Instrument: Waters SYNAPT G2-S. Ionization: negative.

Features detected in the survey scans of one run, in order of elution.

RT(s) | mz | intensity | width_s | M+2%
667 | 363.161 | 2.2e2 | 5 | -
667 | 919.706 | 1.5e2 | 14 | -
668 | 477.064 | 2.7e2 | 7 | -
668 | 367.109 | 1.8e2 | 9 | -
668 | 405.192 | 1.8e2 | 7 | -
668 | 322.046 | 1.4e2 | 8 | -
669 | 362.168 | 3.2e2 | 15 | -
669 | 509.236 | 3.0e2 | 7 | -
669 | 467.278 | 2.7e2 | 11 | -
669 | 320.035 | 2.5e2 | 12 | -
669 | 337.036 | 2.4e2 | 29 | -
669 | 394.125 | 1.8e2 | 10 | -
669 | 597.287 | 1.6e2 | 8 | -
669 | 198.864 | 1.5e2 | 9 | -
669 | 101.942 | 1.1e2 | 9 | -
670 | 451.084 | 2.4e2 | 20 | -
670 | 661.380 | 1.9e2 | 6 | -
670 | 313.111 | 1.6e2 | 11 | -
673 | 395.128 | 2.2e2 | 27 | -
674 | 129.928 | 1.2e2 | 7 | -
675 | 353.160 | 2.1e2 | 14 | -
675 | 323.168 | 2.1e2 | 36 | -
675 | 695.538 | 1.9e2 | 11 | -
675 | 128.960 | 1.7e2 | 6 | -
675 | 228.981 | 1.0e2 | 10 | -
676 | 306.822 | 2.7e2 | 24 | -
676 | 383.315 | 2.6e2 | 7 | -
676 | 384.932 | 1.7e2 | 6 | -
676 | 468.894 | 1.6e2 | 37 | -
676 | 390.877 | 1.4e2 | 8 | -
677 | 213.015 | 2.2e2 | 10 | -
677 | 862.596 | 2.1e2 | 29 | -
677 | 777.496 | 1.7e2 | 12 | -
677 | 776.550 | 1.6e2 | 11 | -
677 | 212.910 | 1.6e2 | 9 | -
677 | 344.153 | 1.5e2 | 18 | -
678 | 385.189 | 2.4e2 | 17 | -
678 | 196.947 | 2.0e2 | 16 | -
678 | 184.864 | 1.8e2 | 11 | -
678 | 349.004 | 1.5e2 | 8 | -
